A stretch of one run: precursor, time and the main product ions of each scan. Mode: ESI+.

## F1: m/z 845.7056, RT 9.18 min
Peak	m/z	abundance %
1	845.7111	11
2	662.6105	5
3	661.6105	7
4	660.7020	4
5	560.4965	15
6	185.0768	16
7	184.0730	100

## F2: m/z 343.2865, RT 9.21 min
Peak	m/z	abundance %
1	341.2796	14
2	325.3158	18
3	324.3266	23
4	290.3101	12
5	284.2956	37
6	283.2460	16
7	281.2707	13
8	281.2474	20
9	265.2732	35
10	264.9588	15
11	264.2711	69
12	263.2176	14
13	256.2706	16
14	240.2333	16
15	185.0762	15
16	184.1165	14
17	184.0733	100
18	181.1588	20
19	173.1008	15
20	163.1452	13
21	152.1550	12
22	148.1167	13
23	143.1607	15
24	124.9966	12
25	109.0988	13
26	97.0621	12
27	86.0933	23
28	72.0435	12

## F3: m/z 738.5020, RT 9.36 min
Peak	m/z	abundance %
1	738.5091	30
2	695.4651	27
3	602.5187	24
4	601.6535	15
5	601.5166	100
6	600.5124	26
7	599.4995	47
8	598.4803	17
9	597.4879	27
10	575.5048	14
11	381.3011	25
12	339.2938	24
13	330.2749	31
14	314.2819	22
15	313.2737	23
16	225.2194	15
17	204.0851	14
18	185.0097	16
19	184.0721	35
20	168.0724	15
21	164.0054	39
22	156.0234	15
23	138.0525	23
24	120.9642	15
25	109.1035	17
26	109.0266	16
27	97.1028	18
28	91.0514	14

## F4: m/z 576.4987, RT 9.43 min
Peak	m/z	abundance %
1	576.4954	100
2	574.4297	15
3	574.3859	20
4	573.4293	26
5	531.3456	21
6	450.8007	12
7	422.3086	13
8	414.3481	14
9	411.3799	12
10	317.3113	14
11	299.3146	28
12	298.3119	52
13	283.2643	12
14	260.1818	12
15	259.1653	15
16	236.2220	13
17	219.1766	21
18	203.1468	16
19	199.1912	17
20	194.9969	14
21	193.1608	18
22	184.0825	15
23	175.1060	14
24	171.1136	14
25	148.0827	12
26	136.0562	12
27	124.9986	13
28	95.0863	13

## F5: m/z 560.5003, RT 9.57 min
Peak	m/z	abundance %
1	560.5025	100
2	558.5652	20
3	423.4045	11
4	419.2345	13
5	391.2948	11
6	359.1767	11
7	344.2582	12
8	324.3220	13
9	322.2240	11
10	295.1873	15
11	293.2014	16
12	291.2389	14
13	284.2638	11
14	279.1611	13
15	277.2050	12
16	274.2212	12
17	264.2769	22
18	249.1341	12
19	218.2174	11
20	213.0914	12
21	207.1300	12
22	192.1043	12
23	191.9528	11
24	184.0761	12
25	147.0976	15
26	111.0770	12
27	109.1060	13
28	104.0700	14

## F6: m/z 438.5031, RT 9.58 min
Peak	m/z	abundance %
1	438.5038	100
2	430.9269	12
3	419.3445	13
4	366.3112	14
5	352.3560	18
6	340.3148	16
7	326.3051	18
8	316.0169	12
9	312.2858	12
10	299.3102	12
11	298.2714	16
12	296.3223	13
13	294.3134	20
14	253.1853	15
15	246.1561	12
16	240.2383	13
17	226.1400	12
18	211.1662	12
19	193.2025	15
20	189.1239	12
21	162.0958	15
22	130.1604	15
23	125.0943	15
24	111.0413	16
25	107.0879	20
26	101.0675	14
27	93.0657	12
28	63.9638	15

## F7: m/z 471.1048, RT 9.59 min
Peak	m/z	abundance %
1	471.1068	17
2	469.1916	21
3	427.2574	17
4	424.3574	16
5	411.3631	19
6	400.3665	16
7	352.3077	21
8	236.0386	20
9	203.1354	18
10	199.1292	19
11	184.0650	16
12	173.1186	35
13	172.1148	100
14	163.1425	19
15	150.0728	19
16	147.1142	18
17	144.0801	20
18	130.0355	18
19	128.1428	21
20	121.1001	16
21	117.0569	17
22	116.0519	84
23	107.0866	23
24	106.0544	16
25	105.0690	19
26	102.0900	23
27	98.0948	20
28	91.0478	19

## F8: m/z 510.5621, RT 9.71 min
Peak	m/z	abundance %
1	510.5609	100
2	508.5792	33
3	508.5500	28
4	506.0983	3
5	493.5539	8
6	492.5493	13
7	342.2734	3
8	326.3479	3
9	311.1278	3
10	288.1737	3
11	287.3071	4
12	286.3122	4
13	286.2670	2
14	284.2950	4
15	282.3542	3
16	282.3140	15
17	282.2787	3
18	269.3027	4
19	258.2776	4
20	256.2621	7
21	255.2850	9
22	254.2822	13
23	243.2767	3
24	242.2887	3
25	138.0555	3
26	88.0776	3
27	85.0999	2
28	68.0920	3

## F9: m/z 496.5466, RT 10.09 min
Peak	m/z	abundance %
1	496.5469	100
2	494.5674	45
3	494.5154	14
4	494.3601	18
5	494.3253	13
6	479.5353	15
7	478.5308	28
8	470.8857	12
9	415.3860	14
10	285.2921	12
11	272.3217	14
12	272.2922	21
13	268.2993	12
14	254.2828	15
15	245.2710	13
16	244.2882	15
17	223.1516	13
18	202.1056	14
19	200.1519	16
20	184.0744	15
21	183.1306	14
22	132.1065	14
23	122.1020	13
24	110.0694	13
25	109.0991	20
26	109.0664	14
27	100.0796	16
28	95.0824	13

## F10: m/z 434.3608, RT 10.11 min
Peak	m/z	abundance %
1	434.3595	100
2	432.3914	19
3	432.1922	29
4	431.3928	19
5	415.1455	22
6	393.3181	24
7	392.3134	43
8	386.2540	21
9	333.3111	18
10	293.2878	18
11	279.0977	22
12	246.1838	22
13	243.0872	19
14	233.2039	20
15	229.2653	18
16	221.1871	19
17	208.0893	23
18	201.1289	18
19	185.0913	26
20	167.0323	23
21	154.0857	23
22	151.1121	22
23	141.1248	19
24	137.0597	21
25	133.1100	18
26	123.1166	19
27	104.0740	22
28	91.0516	18

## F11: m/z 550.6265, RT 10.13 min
Peak	m/z	abundance %
1	550.6296	100
2	548.6202	8
3	548.4984	8
4	548.3989	7
5	520.5648	6
6	511.3098	6
7	510.5414	6
8	506.7325	6
9	492.5569	8
10	491.4168	5
11	435.3612	6
12	428.1907	6
13	411.7624	7
14	402.3777	6
15	343.2922	6
16	308.2936	6
17	307.1859	6
18	296.3493	6
19	277.1815	6
20	271.1157	6
21	264.2669	7
22	196.0920	6
23	177.1358	6
24	171.1187	6
25	127.1098	5
26	107.0825	6
27	102.0919	9
28	94.0598	6

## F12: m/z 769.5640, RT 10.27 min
Peak	m/z	abundance %
1	767.5565	12
2	766.7020	8
3	766.5752	10
4	760.5762	9
5	759.5712	17
6	758.5724	40
7	755.6328	12
8	754.6196	19
9	722.4690	5
10	721.4824	9
11	628.6668	6
12	628.5416	7
13	627.5365	15
14	626.5234	18
15	625.5223	17
16	597.4822	7
17	592.5635	12
18	576.5636	5
19	574.5539	5
20	467.3688	6
21	347.1487	5
22	331.1740	5
23	319.2197	5
24	264.2638	8
25	209.1233	5
26	185.0745	5
27	184.0732	100
28	87.0990	5

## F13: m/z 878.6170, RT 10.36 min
Peak	m/z	abundance %
1	862.6315	11
2	861.6104	11
3	860.6119	16
4	768.7991	12
5	699.5563	13
6	698.5483	42
7	689.6325	12
8	538.5093	18
9	537.5450	11
10	537.5051	37
11	536.5034	64
12	523.6071	14
13	520.5029	18
14	519.4965	21
15	518.4939	100
16	506.4901	30
17	419.2503	11
18	352.2772	14
19	305.9845	23
20	282.2804	15
21	268.0025	13
22	264.2673	51
23	252.2640	23
24	228.1410	11
25	227.2009	11
26	184.0720	71
27	184.0327	11
28	145.0457	15

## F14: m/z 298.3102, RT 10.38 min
Peak	m/z	abundance %
1	298.3083	100
2	296.2875	11
3	284.1614	12
4	258.1240	10
5	256.1127	10
6	252.2653	11
7	251.1929	13
8	242.1056	14
9	241.1217	10
10	226.0888	15
11	224.2514	13
12	223.1157	10
13	214.1108	12
14	214.0904	12
15	203.1778	12
16	202.0856	12
17	187.0843	11
18	186.1312	10
19	175.0361	16
20	173.0875	12
21	158.9624	10
22	155.1485	11
23	146.0985	16
24	133.0746	12
25	123.1210	13
26	123.0762	15
27	101.0762	20
28	95.0891	15

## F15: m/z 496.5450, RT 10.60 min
Peak	m/z	abundance %
1	496.5450	100
2	494.5619	31
3	480.4447	10
4	478.5334	11
5	477.4387	8
6	453.3363	8
7	453.3067	9
8	366.4116	8
9	361.2966	9
10	336.3592	8
11	290.0728	10
12	289.1763	8
13	282.3142	11
14	272.2920	17
15	268.3017	27
16	263.2947	8
17	259.2841	11
18	254.2826	13
19	241.2682	12
20	240.2729	9
21	223.2049	10
22	213.0854	8
23	192.7907	8
24	155.0124	9
25	147.1191	10
26	144.1159	8
27	124.0846	8
28	85.1086	11

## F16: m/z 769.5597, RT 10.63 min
Peak	m/z	abundance %
1	767.5779	8
2	766.5677	16
3	759.5696	13
4	758.5659	22
5	755.5188	7
6	722.4822	10
7	721.4745	8
8	693.6613	7
9	681.2156	7
10	629.5499	12
11	628.5370	22
12	627.5344	18
13	626.5249	15
14	625.5203	16
15	609.5546	7
16	607.4902	7
17	598.4796	7
18	592.5632	16
19	574.5626	14
20	392.3371	10
21	377.2398	8
22	348.2638	9
23	347.3111	7
24	328.3254	8
25	269.1751	7
26	186.1367	8
27	184.0720	100
28	124.0824	6

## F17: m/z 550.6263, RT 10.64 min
Peak	m/z	abundance %
1	550.6301	100
2	548.5358	8
3	548.3419	9
4	548.3077	8
5	547.3446	8
6	508.5542	9
7	506.5447	7
8	492.5494	10
9	492.2589	8
10	396.2369	7
11	391.3534	7
12	368.3701	10
13	359.3045	7
14	359.0605	7
15	356.0630	7
16	298.3134	7
17	287.0035	7
18	283.2810	7
19	282.3162	7
20	272.2921	8
21	266.0793	7
22	265.2531	7
23	207.2099	7
24	185.1563	9
25	155.0125	8
26	149.0422	7
27	118.0873	9
28	97.1051	10

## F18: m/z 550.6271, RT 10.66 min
Peak	m/z	abundance %
1	550.6286	100
2	548.5756	9
3	548.4173	6
4	506.5600	7
5	505.4002	7
6	492.5574	19
7	467.3594	6
8	464.5189	6
9	401.1945	7
10	348.2750	6
11	340.3559	6
12	297.3358	6
13	296.3015	6
14	271.1486	7
15	266.2674	6
16	264.2731	9
17	245.2709	7
18	228.2672	6
19	225.0461	6
20	209.0108	7
21	172.1370	6
22	165.1392	7
23	155.1351	8
24	142.9395	6
25	133.0747	6
26	114.0951	8
27	101.0698	7
28	55.9369	6

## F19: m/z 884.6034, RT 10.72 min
Peak	m/z	abundance %
1	884.6013	100
2	881.7366	12
3	880.5978	10
4	880.4617	11
5	879.7014	9
6	863.6386	10
7	627.5242	9
8	575.4981	10
9	557.5198	9
10	523.5886	9
11	432.3508	11
12	413.3125	9
13	393.2787	12
14	365.2404	9
15	311.2077	10
16	306.9842	17
17	305.9816	14
18	299.2649	10
19	293.2126	9
20	257.9611	9
21	227.2017	16
22	213.1317	9
23	199.1658	10
24	184.0776	10
25	180.9472	10
26	135.1163	10
27	132.0949	11
28	115.1100	10

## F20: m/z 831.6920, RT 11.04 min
Peak	m/z	abundance %
1	831.6934	10
2	829.5750	4
3	773.4969	4
4	689.6447	11
5	687.6357	4
6	648.5829	5
7	647.4982	8
8	311.2887	7
9	282.0546	4
10	252.2655	4
11	227.1978	5
12	185.0768	7
13	184.1117	4
14	184.0732	100
15	125.0097	4
16	112.0932	4

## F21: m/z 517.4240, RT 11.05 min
Peak	m/z	abundance %
1	517.4168	81
2	515.5372	41
3	515.4773	68
4	515.4247	70
5	515.3669	41
6	514.5350	100
7	471.4312	64
8	469.3599	41
9	427.3933	36
10	373.1623	39
11	350.3295	37
12	332.2307	41
13	326.3080	43
14	277.1750	45
15	264.2634	38
16	255.0674	42
17	221.1103	43
18	178.0976	36
19	177.0909	54
20	172.1161	37
21	149.0908	47
22	135.1142	36
23	133.1022	40
24	124.0833	45
25	111.0896	53
26	101.0732	38
27	86.0963	38
28	52.0161	39

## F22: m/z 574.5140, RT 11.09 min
Peak	m/z	abundance %
1	574.5167	100
2	572.4922	12
3	571.6664	10
4	571.6077	10
5	571.4359	16
6	536.5777	24
7	528.4481	9
8	514.3909	10
9	514.0798	9
10	506.4286	9
11	485.9506	10
12	403.2333	9
13	375.2850	9
14	354.2433	9
15	292.2029	9
16	241.2313	9
17	205.1207	9
18	177.1095	11
19	176.1135	9
20	172.0953	9
21	163.1121	10
22	152.0519	9
23	149.0738	9
24	133.0850	10
25	116.0741	21
26	97.0679	13
27	93.0715	9
28	81.0700	11

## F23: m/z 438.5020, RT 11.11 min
Peak	m/z	abundance %
1	438.5013	100
2	436.2231	4
3	389.3528	3
4	318.3272	4
5	270.3234	4
6	263.2101	4
7	256.2234	3
8	249.0797	3
9	242.2800	4
10	242.2420	4
11	232.0996	4
12	227.1236	4
13	215.2520	3
14	214.2621	4
15	214.2165	3
16	211.1970	3
17	187.1899	4
18	177.1062	4
19	173.1838	4
20	166.1005	4
21	132.1083	5
22	115.0842	4
23	109.1003	4
24	106.0623	4
25	101.1059	3
26	93.0673	3
27	88.0713	3
28	86.1034	4

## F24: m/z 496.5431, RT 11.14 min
Peak	m/z	abundance %
1	496.5429	100
2	494.5646	64
3	493.3669	9
4	478.5271	19
5	461.4232	9
6	452.3347	8
7	451.3252	20
8	434.3235	20
9	433.3217	13
10	407.3962	13
11	406.3292	14
12	405.3238	13
13	354.3333	8
14	296.3210	9
15	294.3130	22
16	282.3107	14
17	270.3103	12
18	270.2832	10
19	268.2954	11
20	255.2900	11
21	255.2364	12
22	254.2812	26
23	240.2709	9
24	202.2518	9
25	124.0842	10
26	101.0721	9
27	85.0735	8
28	83.0867	11

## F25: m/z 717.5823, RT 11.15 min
Peak	m/z	abundance %
1	717.5790	8
2	699.5535	8
3	698.5766	10
4	576.5035	8
5	575.4978	12
6	537.5074	6
7	536.5015	11
8	521.5140	6
9	520.5059	7
10	519.4954	9
11	518.4879	21
12	507.4861	7
13	506.4875	13
14	282.2813	8
15	265.2710	10
16	264.2686	37
17	255.2511	5
18	252.2658	22
19	185.0765	7
20	184.1768	6
21	184.0733	100
22	148.1212	5
23	133.0883	6
24	120.0784	5
25	109.0998	5
26	104.1042	5
27	101.0665	6
28	86.0943	5

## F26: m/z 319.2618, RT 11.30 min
Peak	m/z	abundance %
1	317.2419	85
2	317.1959	73
3	301.1368	93
4	289.2555	63
5	278.1335	68
6	273.1502	74
7	270.2831	78
8	269.2220	85
9	261.2229	77
10	261.0976	74
11	237.1151	82
12	232.0287	73
13	213.1085	68
14	212.1039	61
15	205.1245	73
16	191.1475	82
17	183.1125	61
18	178.0904	100
19	170.1043	68
20	163.1072	70
21	161.1336	82
22	147.1150	76
23	137.0976	76
24	122.0784	59
25	119.0857	59
26	117.0726	99
27	110.0584	95
28	91.0521	88

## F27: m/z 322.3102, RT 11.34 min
Peak	m/z	abundance %
1	322.3121	100
2	320.1311	6
3	291.2015	7
4	282.3188	7
5	279.1361	7
6	279.0979	7
7	247.2018	7
8	240.1181	6
9	238.1078	7
10	222.1313	6
11	221.1843	6
12	200.1098	6
13	180.1399	8
14	177.1651	7
15	177.0857	7
16	165.0933	6
17	153.1168	7
18	137.1343	6
19	136.1143	9
20	134.0695	6
21	123.9497	6
22	123.0814	7
23	115.1166	8
24	110.0601	16
25	109.0623	7
26	97.0521	11
27	96.0931	11
28	89.9530	6

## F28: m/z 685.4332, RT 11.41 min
Peak	m/z	abundance %
1	685.4378	100
2	683.3743	25
3	682.4305	28
4	631.4937	18
5	608.4106	18
6	574.5629	19
7	548.5101	27
8	548.4808	25
9	536.5108	19
10	521.6012	23
11	455.3101	17
12	429.0913	20
13	399.2451	18
14	391.2976	19
15	300.2937	19
16	288.3010	19
17	252.2745	23
18	249.1835	29
19	246.1897	21
20	231.2013	18
21	196.1084	20
22	183.1463	23
23	173.1579	18
24	171.1392	21
25	135.1162	20
26	124.0844	21
27	101.0701	21
28	48.9417	31

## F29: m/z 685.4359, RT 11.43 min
Peak	m/z	abundance %
1	685.4352	100
2	638.5880	5
3	581.3455	7
4	561.5219	6
5	551.3328	5
6	547.4731	13
7	503.3332	5
8	461.2600	5
9	390.3160	5
10	389.3113	6
11	340.2899	5
12	306.2762	5
13	292.2954	5
14	282.2950	5
15	273.1423	6
16	268.7090	5
17	253.2705	5
18	251.1333	5
19	233.1736	7
20	225.0799	6
21	221.1044	7
22	184.0759	5
23	158.1866	5
24	131.0690	5
25	124.0846	6
26	121.0652	6
27	109.1020	6
28	107.0620	9

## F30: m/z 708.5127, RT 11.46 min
Peak	m/z	abundance %
1	708.5186	18
2	706.6085	12
3	705.5203	15
4	665.4627	26
5	664.4539	42
6	663.4514	87
7	609.3932	29
8	608.3998	54
9	607.3906	78
10	598.5824	11
11	595.4753	11
12	575.4754	11
13	566.5501	18
14	565.5097	11
15	553.3302	24
16	552.3276	40
17	551.3325	100
18	533.5466	11
19	497.2855	12
20	496.2674	26
21	495.2616	23
22	423.4249	12
23	343.2632	11
24	314.2032	11
25	291.2321	11
26	184.0745	56
27	178.0234	14
28	101.0724	11

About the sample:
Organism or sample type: Homo sapiens sputum microbiota with fermented food microbes
Mass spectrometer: maXis
Study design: Co-cultures of cystic fibrosis sputum samples with fermented food samples were grown in the WinCF system. Designs include fermented foods alone, sputum alone, sputum with food, and fermented foods at varying pH.
Sample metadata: treatment: co-culture with fermented food FF12; material: cystic fibrosis sputum
Data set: CF Sputum vs. Food
